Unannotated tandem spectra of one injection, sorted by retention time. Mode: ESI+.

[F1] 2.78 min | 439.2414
<moz>147.0443 292.2034 439.2419 204.1023 221.1280 119.0498 293.2085 275.1772 201.0574 203.1207</moz>
<height>1000 748 559 495 239 182 174 114 88 68</height>

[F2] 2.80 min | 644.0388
<moz>640.9940 602.0301 641.4988 603.0209 542.0068 522.0048 540.0085 455.9803 166.0437 539.9642</moz>
<height>1000 435 391 238 203 197 156 133 130 114</height>

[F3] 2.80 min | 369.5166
<moz>247.9331 271.9354 317.9923 360.0085 355.9548 187.9590 222.9237 268.1529 305.9708 155.0106</moz>
<height>1000 843 829 771 628 600 529 500 500 486</height>

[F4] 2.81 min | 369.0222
<moz>215.0221 247.9330 271.9370 339.2182 349.0238 349.0076 288.9690 291.9269 266.9883 299.1689</moz>
<height>1000 1000 1000 980 960 900 760 700 680 680</height>

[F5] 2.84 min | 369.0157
<moz>349.0042 231.9139 348.0111 338.6518 288.2086 243.9402 308.0001 348.6583 187.1545 247.9320</moz>
<height>1000 447 409 394 386 364 364 348 311 311</height>

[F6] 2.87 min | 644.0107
<moz>644.0091 641.0018 602.0175 641.5051 603.0174 641.2368 642.0031 245.9431 542.5181 471.0761</moz>
<height>1000 341 153 81 38 36 34 31 27 27</height>

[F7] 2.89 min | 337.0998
<moz>337.1046 321.3266 234.9037 255.0711 133.0851 277.0968 150.1164 315.1610 321.1191 250.0793</moz>
<height>1000 95 80 76 72 70 68 68 62 60</height>

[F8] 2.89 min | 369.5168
<moz>338.0066 285.9512 229.9228 192.0917 279.1087 138.9884 202.0650 288.6984 348.7432 146.0667</moz>
<height>1000 647 618 603 559 529 515 515 515 485</height>

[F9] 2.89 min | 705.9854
<moz>644.0098 705.9812 645.0165 422.1880 301.0788 623.0450 162.0545 643.9257 323.0833 643.9612</moz>
<height>1000 210 161 98 88 82 78 73 71 71</height>

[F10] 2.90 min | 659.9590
<moz>657.3696 658.3748 640.9931 244.9210 602.0328 541.1257 651.0251 545.9118 613.9513 614.8412</moz>
<height>1000 620 258 159 159 142 142 132 129 115</height>

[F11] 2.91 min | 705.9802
<moz>644.0124 705.9872 602.0188 645.0096 569.5952 535.0159 455.9853 665.6956 222.9446 612.9979</moz>
<height>1000 415 294 145 142 131 128 114 111 111</height>

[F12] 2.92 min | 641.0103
<moz>641.0035 602.0228 603.0263 581.9990 622.0197 622.0519 288.9501 247.9388 610.1062 637.9683</moz>
<height>1000 526 124 113 97 92 79 70 67 64</height>

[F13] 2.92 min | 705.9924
<moz>644.0132 705.9877 645.0258 622.0460 364.1661 375.4514 380.1008 531.1729 661.6339 351.0101</moz>
<height>1000 293 191 145 97 97 94 87 82 77</height>

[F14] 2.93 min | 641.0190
<moz>602.0269 603.0204 582.0355 637.9755 298.9374 517.9995 487.5556 562.6002 567.2128 186.9663</moz>
<height>1000 227 150 105 96 94 85 85 85 81</height>

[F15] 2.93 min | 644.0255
<moz>602.0255 641.0074 641.4966 562.0042 641.9967 540.0038 638.9696 641.2614 275.1097 194.0408</moz>
<height>1000 624 360 131 105 96 91 91 89 86</height>

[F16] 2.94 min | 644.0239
<moz>641.0054 641.5135 602.0256 642.0005 640.9509 373.9660 435.9795 641.2957 603.0116 562.0082</moz>
<height>1000 431 376 192 184 164 100 100 92 88</height>

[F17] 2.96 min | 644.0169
<moz>644.0102 641.0007 602.0221 641.4955 642.0082 540.0126 582.0168 411.0872 642.4952 460.9808</moz>
<height>1000 391 178 141 80 46 38 33 33 31</height>

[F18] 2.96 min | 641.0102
<moz>641.0027 602.0287 601.9677 582.0182 603.0291 526.1354 136.9944 186.0567 246.9272 332.9526</moz>
<height>1000 588 173 171 171 103 95 95 95 95</height>

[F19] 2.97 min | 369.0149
<moz>360.0101 247.9383 185.9499 227.0608 348.7245 120.9767 269.9399 230.0981 325.0133 336.8006</moz>
<height>1000 918 656 623 623 590 574 558 558 541</height>

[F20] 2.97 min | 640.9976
<moz>641.0051 602.0174 539.9980 603.0297 617.9695 477.9934 514.0076 518.0241 541.9720 621.1623</moz>
<height>1000 221 60 58 51 45 45 39 39 39</height>

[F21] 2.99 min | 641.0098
<moz>641.0058 602.0227 183.8977 603.0258 455.9860 639.0770 622.0258 393.9963 562.0052 254.9190</moz>
<height>1000 583 94 92 90 90 81 79 79 71</height>

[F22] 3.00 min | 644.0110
<moz>644.0080 602.0194 641.0054 641.5186 541.9996 521.9969 603.0264 582.0194 290.9297 639.9684</moz>
<height>1000 378 321 85 80 65 64 56 52 50</height>

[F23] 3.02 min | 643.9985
<moz>641.0036 602.0236 641.5144 641.9949 582.0187 637.9681 393.9630 268.9324 604.0200 361.9200</moz>
<height>1000 439 239 128 124 104 90 88 88 81</height>

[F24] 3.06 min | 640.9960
<moz>640.9998 602.0157 309.9650 538.0046 582.0170 619.9573 503.5126 550.2145 413.9639 540.0074</moz>
<height>1000 609 149 136 131 114 87 87 84 82</height>

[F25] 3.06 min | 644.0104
<moz>644.0111 641.0008 602.0251 641.5104 603.0228 582.0142 640.9201 329.9600 413.9890 641.9957</moz>
<height>1000 284 147 106 43 25 24 24 22 19</height>

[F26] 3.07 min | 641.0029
<moz>641.0000 602.0212 518.0309 617.9680 246.9258 455.9918 582.0397 563.0446 477.4750 397.9691</moz>
<height>1000 674 129 109 94 94 82 77 75 73</height>

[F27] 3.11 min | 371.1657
<moz>371.1702 247.9351 309.9504 339.0054 307.9958 349.0079 349.9985 212.9156 245.1276 93.1127</moz>
<height>1000 352 316 295 254 254 254 244 238 233</height>

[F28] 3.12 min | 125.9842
<moz>84.9587 102.9724 121.9891</moz>
<height>1000 125 61</height>

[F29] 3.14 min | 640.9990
<moz>641.0060 602.0220 518.0145 603.0247 288.9291 440.1185 582.2267 204.9729 477.9787 370.9619</moz>
<height>1000 597 191 140 115 98 93 89 89 86</height>

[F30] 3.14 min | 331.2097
<moz>331.2124 329.2006 185.1243 139.0884 190.1382 292.9813 170.0780 287.9717 199.1467 193.1223</moz>
<height>1000 125 88 78 75 71 65 65 62 58</height>

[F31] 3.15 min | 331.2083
<moz>331.2074 329.1902 295.1086 204.1249 189.0807 298.1557 152.0575 161.1007 317.8749 146.9880</moz>
<height>1000 304 118 115 105 101 98 98 98 95</height>

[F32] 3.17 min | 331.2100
<moz>331.2105 149.0599 151.0763 137.1005 312.2578 144.9315 223.0918 292.9019 228.9011 277.1672</moz>
<height>1000 161 127 105 99 84 84 84 81 81</height>

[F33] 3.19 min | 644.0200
<moz>641.0012 602.0284 435.9830 641.5164 597.2191 248.9170 541.9908 617.9976 285.9641 538.0059</moz>
<height>1000 391 251 179 143 134 124 124 114 114</height>

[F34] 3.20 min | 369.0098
<moz>301.0996 357.1794 327.7246 276.7187 350.0165 272.1718 342.8256 360.0164 271.9355 276.9878</moz>
<height>1000 905 714 683 683 667 667 603 587 556</height>

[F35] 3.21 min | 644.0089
<moz>644.0109 641.0058 641.5060 602.0198 642.0089 582.0181 642.5048 393.9681 640.9416 641.4354</moz>
<height>1000 376 118 117 80 64 44 43 42 35</height>

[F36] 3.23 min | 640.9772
<moz>602.0167 603.0325 582.0195 562.0134 602.0623 622.0279 451.9937 351.9755 553.0226 344.9922</moz>
<height>1000 514 314 280 240 240 234 223 217 200</height>

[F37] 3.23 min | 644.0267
<moz>641.0089 602.0242 582.0177 603.0222 641.5046 583.0276 493.7774 120.9787 460.9824 254.9246</moz>
<height>1000 415 291 271 206 135 96 94 94 87</height>

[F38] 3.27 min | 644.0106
<moz>644.0101 640.9977 641.5030 602.0252 562.0096 519.1339 371.9678 582.0118 603.0201 283.0132</moz>
<height>1000 216 97 58 31 31 25 25 23 22</height>

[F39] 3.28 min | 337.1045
<moz>337.1001 225.0446 207.0341 189.0226 145.0264 335.1664 312.9707 285.1763 227.1115 166.0430</moz>
<height>1000 785 336 241 103 101 78 67 65 60</height>

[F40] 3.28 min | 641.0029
<moz>641.0011 602.0278 357.2376 603.0207 638.3311 287.9571 371.9635 271.1446 348.0302 441.5141</moz>
<height>1000 716 245 202 197 183 173 168 163 163</height>

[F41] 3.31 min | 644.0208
<moz>602.0269 641.0027 641.5105 641.2484 332.9283 247.0943 540.2101 410.9398 205.0993 546.6979</moz>
<height>1000 798 477 327 212 187 181 176 171 161</height>

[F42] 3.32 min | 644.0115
<moz>644.0117 641.0074 602.0278 455.9931 185.9508 454.3165 457.9859 248.9144 641.3348 582.0131</moz>
<height>1000 284 263 72 56 51 51 48 48 47</height>

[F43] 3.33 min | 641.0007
<moz>641.0089 602.0201 639.3346 470.2765 345.1891 525.1215 582.0247 393.9703 603.0333 638.9896</moz>
<height>1000 471 189 109 97 88 88 85 83 79</height>

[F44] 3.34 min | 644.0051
<moz>644.0106 640.9989 602.0306 641.5026 603.0262 582.0270 641.9906 259.1370 581.9870 641.2837</moz>
<height>1000 323 255 132 66 59 46 43 41 41</height>

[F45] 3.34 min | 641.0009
<moz>602.0195 641.0062 345.1808 639.3318 455.9984 470.2634 534.9408 330.1569 581.1198 455.2643</moz>
<height>1000 814 390 390 219 190 176 171 171 167</height>

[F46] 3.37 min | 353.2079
<moz>182.0818 164.0712 136.0793 183.0851 267.9841 301.1744 313.9298 163.1831 328.9990 319.7480</moz>
<height>1000 795 307 205 121 89 80 65 65 60</height>

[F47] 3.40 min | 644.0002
<moz>644.0078 602.0182 641.0007 641.5060 603.0312 579.9790 561.5160 632.2212 270.9854 605.6810</moz>
<height>1000 310 267 179 99 48 47 47 45 43</height>

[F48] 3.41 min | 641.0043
<moz>640.9971 602.0261 603.0165 599.2158 455.9846 622.0117 598.0986 561.9681 198.0744 518.0016</moz>
<height>1000 402 102 98 92 82 72 70 68 68</height>

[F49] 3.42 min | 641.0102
<moz>641.0070 602.0284 309.9544 582.0147 542.0073 235.9703 279.0396 622.0278 334.8722 537.9541</moz>
<height>1000 684 149 130 124 105 95 92 86 86</height>

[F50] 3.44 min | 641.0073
<moz>641.0070 602.0230 538.0105 518.0098 371.1772 371.9616 271.1434 439.9553 638.2315 332.8800</moz>
<height>1000 429 127 92 64 64 62 62 62 61</height>

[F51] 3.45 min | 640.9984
<moz>641.0027 602.0154 622.0179 249.9187 582.0186 332.9431 373.0462 518.0006 631.4941 338.1207</moz>
<height>1000 313 81 72 72 61 58 58 57 54</height>

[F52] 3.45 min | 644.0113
<moz>644.0086 641.0025 602.0248 641.5007 603.0389 642.0084 265.9169 531.8731 617.9658 640.9484</moz>
<height>1000 472 238 70 63 63 47 47 47 46</height>

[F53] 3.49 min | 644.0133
<moz>644.0074 641.0040 602.0253 641.5161 582.0268 460.9832 246.9259 90.0754 393.9609 603.0197</moz>
<height>1000 432 218 98 68 54 53 52 52 45</height>

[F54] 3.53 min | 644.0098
<moz>644.0133 641.0043 641.5038 602.0247 540.0329 539.9982 603.0412 582.0213 393.9644 641.9871</moz>
<height>1000 295 97 90 33 26 25 24 21 19</height>

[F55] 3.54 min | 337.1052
<moz>337.1017 168.0461 326.0013 335.3036 292.8826 208.9977 84.9598 310.9174 315.1176 133.0311</moz>
<height>1000 106 95 95 69 67 60 60 58 53</height>

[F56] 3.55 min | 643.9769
<moz>641.0043 602.0217 641.5069 435.9796 455.9782 339.1512 640.4998 642.0084 136.0346 177.0571</moz>
<height>1000 404 386 145 138 128 121 117 114 114</height>

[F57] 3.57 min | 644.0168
<moz>644.0146 641.0032 602.0215 641.5032 582.0231 435.9767 143.9019 297.2975 641.3391 487.5672</moz>
<height>1000 295 120 109 43 34 26 26 26 25</height>

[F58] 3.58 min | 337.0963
<moz>326.1633 290.2565 316.0623 203.9169 315.1230 222.9456 253.0260 293.0058 150.9892 214.0857</moz>
<height>1000 959 750 729 583 562 479 479 458 458</height>

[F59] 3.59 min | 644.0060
<moz>644.0056 602.0296 641.0073 641.5152 316.1724 582.0251 518.0024 267.9932 455.9807 479.9354</moz>
<height>1000 411 324 106 90 73 69 67 67 67</height>

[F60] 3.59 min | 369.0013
<moz>265.9456 247.9301 349.0002 328.6980 182.1337 311.9443 362.1352 289.1470 331.9609 189.0379</moz>
<height>1000 850 783 700 683 633 617 583 567 533</height>

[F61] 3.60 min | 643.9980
<moz>641.0023 602.0260 641.5056 622.0231 562.0034 247.9327 560.4619 603.0262 601.9705 210.9239</moz>
<height>1000 716 378 230 148 136 131 125 122 108</height>

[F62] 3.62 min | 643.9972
<moz>641.0040 602.0350 642.0020 518.0044 641.4963 603.0358 405.2261 562.0114 99.0445 179.1340</moz>
<height>1000 485 193 152 121 119 100 95 93 88</height>

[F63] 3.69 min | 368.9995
<moz>247.9350 271.9345 348.3061 358.0193 149.0166 120.9796 126.0897 338.9896 348.7383 147.1235</moz>
<height>1000 714 561 428 417 406 406 374 374 363</height>

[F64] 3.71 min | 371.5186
<moz>297.9907 350.0191 247.9324 348.0033 313.9423 298.7033 343.0800 120.9686 349.0153 358.0063</moz>
<height>1000 823 761 628 620 504 478 469 460 434</height>

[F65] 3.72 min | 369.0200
<moz>338.9984 360.0179 350.0020 246.9211 348.0063 227.9269 247.9280 229.9200 213.1553 272.0963</moz>
<height>1000 844 750 734 688 672 672 609 578 562</height>

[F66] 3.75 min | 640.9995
<moz>641.0073 602.0131 639.3806 468.2529 593.3353 343.1639 582.0192 594.3336 257.1264 538.0095</moz>
<height>1000 428 311 299 273 136 136 134 108 104</height>

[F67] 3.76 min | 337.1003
<moz>337.1031 331.2317 213.9214 318.9615 217.1667 326.0336 304.1436 110.9764 201.0737 284.2065</moz>
<height>1000 132 89 80 71 71 67 65 56 56</height>

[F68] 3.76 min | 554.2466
<moz>554.2448 536.2473 406.6997 264.1039 520.5952 227.1071 500.2148 552.2460 235.1308 530.6779</moz>
<height>1000 172 150 146 127 108 108 108 105 105</height>

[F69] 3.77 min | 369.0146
<moz>355.9600 339.0038 328.0105 245.9332 274.9393 328.9985 174.0638 331.9519 243.9404 113.1157</moz>
<height>1000 825 772 754 754 737 684 667 649 614</height>

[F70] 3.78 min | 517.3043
<moz>462.2674 463.2727 480.2802 126.0210 337.2542 209.1319 498.3034 199.1466 126.0901 185.1300</moz>
<height>1000 350 318 226 170 114 114 92 86 84</height>

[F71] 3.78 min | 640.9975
<moz>602.0268 641.0026 562.0047 593.3320 594.3397 469.2513 468.2475 595.5768 622.0265 556.2849</moz>
<height>1000 875 411 386 319 300 271 266 246 213</height>

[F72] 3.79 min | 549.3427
<moz>549.3431 547.3271 518.2250 193.0787 521.3437 547.7698 146.0609 522.3444 167.0072 390.8938</moz>
<height>1000 127 109 106 97 97 94 83 80 80</height>

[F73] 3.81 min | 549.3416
<moz>549.3406 462.2770 521.3514 494.0184 452.2792 471.5158 230.9792 245.0469 424.1442 500.2100</moz>
<height>1000 155 127 121 115 112 96 96 96 96</height>

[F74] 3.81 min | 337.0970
<moz>148.1103 197.1660 86.0313 126.0900 117.9967 260.2234 305.1511 133.1035 192.8918 195.1843</moz>
<height>1000 911 735 735 676 676 676 647 647 647</height>

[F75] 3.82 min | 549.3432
<moz>549.3453 547.2864 506.9893 547.3452 299.1224 511.3332 491.0650 82.0651 216.9291 342.6596</moz>
<height>1000 151 117 117 111 99 96 93 93 93</height>

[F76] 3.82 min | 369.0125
<moz>350.0114 318.0009 212.9160 353.9529 268.9239 229.9210 247.9335 339.0025 204.9757 248.9253</moz>
<height>1000 809 765 765 618 588 485 485 471 471</height>

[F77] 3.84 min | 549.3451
<moz>549.3404 521.3448 521.3753 442.0092 524.9941 337.1216 141.0994 258.1074 146.0549 481.2635</moz>
<height>1000 323 132 122 122 110 103 103 100 100</height>

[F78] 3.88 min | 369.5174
<moz>332.9353 287.9475 183.9524 289.9920 232.9300 247.9318 348.6996 311.9503 349.0150 349.1320</moz>
<height>1000 968 758 661 597 564 564 548 548 548</height>

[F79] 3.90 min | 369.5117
<moz>349.0016 358.0089 247.9314 229.9224 243.9385 284.8922 287.9491 267.9432 328.9964 207.0184</moz>
<height>1000 706 605 479 462 420 420 412 412 378</height>

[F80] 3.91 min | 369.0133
<moz>369.0162 311.9505 349.0048 247.9388 335.9205 355.9589 254.9285 331.9539 357.2370 360.0028</moz>
<height>1000 833 628 615 602 590 564 564 551 538</height>

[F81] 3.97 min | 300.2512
<moz>182.1940 300.2499 255.0405 232.9951 257.2384 282.1726 98.9768 203.0752 282.2413 109.1036</moz>
<height>1000 136 104 98 98 98 95 95 95 89</height>

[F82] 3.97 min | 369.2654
<moz>349.0070 247.9343 338.9513 252.9319 276.7125 234.2218 243.9413 360.6582 311.0092 357.3325</moz>
<height>1000 687 583 400 374 356 339 339 330 322</height>

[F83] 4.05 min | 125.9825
<moz>84.9584 102.9690 120.9838 115.9572</moz>
<height>1000 214 83 50</height>

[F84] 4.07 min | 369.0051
<moz>360.0147 339.0088 120.9783 347.9926 358.0104 349.0030 348.6872 212.9110 354.9637 264.9384</moz>
<height>1000 861 848 810 810 709 557 532 532 519</height>

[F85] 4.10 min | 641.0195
<moz>602.0139 582.0275 335.1614 518.0056 168.0034 229.9273 393.9729 427.4451 333.0782 298.9745</moz>
<height>1000 261 217 217 177 172 167 167 158 153</height>

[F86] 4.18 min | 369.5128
<moz>247.9330 338.9992 360.0117 348.0110 245.9371 355.2475 287.9445 290.9339 130.8293 348.7084</moz>
<height>1000 824 725 681 615 561 505 494 483 450</height>

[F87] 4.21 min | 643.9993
<moz>641.0046 602.0283 641.4880 177.0537 210.9215 583.1755 593.7266 395.9878 563.0169 229.9021</moz>
<height>1000 298 254 226 185 177 161 141 137 133</height>

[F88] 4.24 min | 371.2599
<moz>247.9285 349.0085 246.9175 297.9888 335.2390 353.2008 245.9365 143.0649 254.9215 308.9941</moz>
<height>1000 758 726 705 705 495 474 453 442 442</height>

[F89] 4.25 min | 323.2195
<moz>323.2181 321.2141 99.9852 216.0981 236.9635 113.0656 119.0880 280.9878 133.1040 265.2462</moz>
<height>1000 101 81 75 75 73 73 73 70 64</height>

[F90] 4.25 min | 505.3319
<moz>505.3370 442.1482 375.6769 271.1099 326.0590 452.0593 188.1468 459.9934 308.7874 437.0506</moz>
<height>1000 57 51 47 47 45 43 41 40 40</height>

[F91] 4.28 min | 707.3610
<moz>644.0073 707.3656 582.2819 645.0338 705.3821 595.3560 493.2924 622.0280 641.0138 470.2588</moz>
<height>1000 885 195 184 151 140 134 131 129 110</height>

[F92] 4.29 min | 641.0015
<moz>641.0079 602.0189 123.1186 246.9795 445.6764 284.9039 622.0209 513.2540 136.9882 552.9395</moz>
<height>1000 632 231 214 192 187 187 181 176 176</height>

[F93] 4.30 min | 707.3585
<moz>644.0091 707.3575 645.0176 352.3159 277.2126 291.1103 603.7032 457.1988 564.8537 595.3312</moz>
<height>1000 459 132 117 111 105 102 96 96 96</height>

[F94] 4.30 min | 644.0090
<moz>644.0087 640.9976 602.0245 233.1624 642.0037 641.3010 469.9922 603.0181 190.0315 600.9794</moz>
<height>1000 244 121 68 47 46 43 37 36 35</height>

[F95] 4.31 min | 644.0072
<moz>644.0086 641.0076 602.0297 642.0110 307.0682 456.0604 571.9672 633.8332 603.0236 641.5418</moz>
<height>1000 457 173 84 64 64 64 61 52 52</height>

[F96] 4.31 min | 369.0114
<moz>349.0096 245.9355 339.2285 311.0017 357.9931 243.9407 285.9452 324.9024 105.0752 305.0730</moz>
<height>1000 827 617 519 506 494 494 494 469 469</height>

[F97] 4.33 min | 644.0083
<moz>644.0091 641.0058 602.0198 582.0167 540.0255 574.5137 208.0643 116.0009 406.1100 562.0339</moz>
<height>1000 224 159 69 43 43 42 41 41 38</height>

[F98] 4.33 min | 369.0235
<moz>297.9919 247.9305 246.9214 360.0075 349.0098 353.9562 245.9379 243.9338 330.0204 163.1574</moz>
<height>1000 908 724 712 678 655 552 483 471 437</height>

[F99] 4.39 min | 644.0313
<moz>640.9930 602.0325 206.1195 99.9854 641.5049 617.9650 637.9637 618.3411 349.2202 329.9561</moz>
<height>1000 631 523 450 414 379 379 370 351 333</height>

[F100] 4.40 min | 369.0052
<moz>247.9317 338.9997 148.9685 339.2159 252.9800 254.9281 359.0169 271.9383 360.0015 194.9731</moz>
<height>1000 861 394 361 336 336 336 328 320 287</height>

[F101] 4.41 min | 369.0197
<moz>349.0027 360.0142 247.9328 271.9306 360.0486 337.9971 338.9968 358.0131 254.9250 356.0255</moz>
<height>1000 656 594 583 510 500 490 479 448 438</height>

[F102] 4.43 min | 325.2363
<moz>325.2348 303.1884 259.1003 323.2830 221.0831 235.0729 269.0597 280.9448 299.1414 258.8362</moz>
<height>1000 131 108 103 100 90 90 90 82 80</height>

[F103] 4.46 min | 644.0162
<moz>644.0098 641.0066 641.4960 602.0222 622.0325 574.9733 582.0336 601.9710 455.9850 540.6975</moz>
<height>1000 262 138 92 70 64 63 58 51 46</height>

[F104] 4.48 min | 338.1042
<moz>313.2148 338.1084 260.9553 177.9402 273.1182 168.0962 264.9521 289.9694 305.1447 329.1216</moz>
<height>1000 878 796 673 612 490 490 490 490 490</height>

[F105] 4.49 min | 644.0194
<moz>641.0059 602.0215 641.5035 637.9812 385.1734 445.1822 603.0195 378.0313 642.0298 496.9333</moz>
<height>1000 760 385 143 137 134 121 112 109 106</height>

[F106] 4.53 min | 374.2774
<moz>355.2643 356.2650 239.1802 245.1543 159.1159 337.2527 374.2818 145.1017 254.2068 199.1481</moz>
<height>1000 315 102 97 85 77 73 70 68 58</height>

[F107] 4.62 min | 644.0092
<moz>644.0125 641.0068 602.0227 539.0145 582.0236 519.9938 518.0008 455.9832 204.9764 217.1046</moz>
<height>1000 183 125 71 67 54 51 50 48 47</height>

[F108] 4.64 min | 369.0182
<moz>252.2335 247.9336 348.9989 161.1332 245.9375 367.1339 227.9245 329.9563 328.7195 208.2123</moz>
<height>1000 813 710 570 467 439 421 383 365 318</height>

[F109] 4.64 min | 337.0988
<moz>141.1075 292.8840 223.0760 254.9319 328.9074 158.9171 180.1033 327.9032 232.1489 167.0958</moz>
<height>1000 979 681 681 681 659 638 617 553 532</height>

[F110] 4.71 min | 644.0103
<moz>644.0108 602.0205 641.0056 641.5049 595.3894 642.0247 589.2412 449.1134 538.0626 257.0469</moz>
<height>1000 501 254 142 122 111 103 94 91 88</height>

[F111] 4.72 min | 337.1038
<moz>337.1036 180.1027 331.2208 324.1599 144.8866 219.9490 318.6598 280.2537 107.0754 172.9450</moz>
<height>1000 283 122 102 74 74 74 68 59 59</height>

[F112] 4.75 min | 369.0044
<moz>348.0113 210.9187 318.6719 351.9635 288.9303 339.0050 328.0128 296.9345 170.9688 333.9461</moz>
<height>1000 704 662 620 605 591 578 563 549 535</height>

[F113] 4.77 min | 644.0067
<moz>644.0126 640.9991 602.0259 165.0966 567.0131 622.0331 282.1165 602.0089 314.9623 301.1059</moz>
<height>1000 148 127 122 117 111 93 93 83 80</height>

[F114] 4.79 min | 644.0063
<moz>644.0119 640.9999 602.0272 641.5150 603.0114 599.0104 379.0662 575.2598 346.8892 367.7068</moz>
<height>1000 235 98 78 54 46 40 39 37 36</height>

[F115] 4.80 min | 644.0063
<moz>644.0124 641.0109 377.9417 464.2195 225.1336 213.1668 230.9596 133.0002 387.2810 545.7510</moz>
<height>1000 205 60 55 54 52 52 51 51 46</height>

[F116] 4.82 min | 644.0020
<moz>641.0072 602.0240 642.0103 146.0845 584.2598 639.9882 163.0023 362.0631 147.9619 419.1798</moz>
<height>1000 965 400 391 330 313 287 287 278 278</height>

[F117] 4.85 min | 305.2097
<moz>305.2112 303.1405 156.0732 301.8958 231.0994 162.1149 191.1766 117.9971 130.0641 286.8806</moz>
<height>1000 102 94 86 79 76 63 60 60 58</height>

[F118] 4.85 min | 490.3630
<moz>490.3630 154.0980 430.3466 227.1305 386.3159 449.1149 452.5160 121.0445 328.2102 360.0969</moz>
<height>1000 233 197 113 89 89 84 72 72 67</height>

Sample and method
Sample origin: Homo sapiens
Mass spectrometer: impact
Method: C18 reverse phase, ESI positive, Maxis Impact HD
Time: day 6
Clinical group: healthy
Extract: ethanol-water (9:1)
Material: feces
Project: Malawi Legume Study
Keywords: Stool, metabolomics
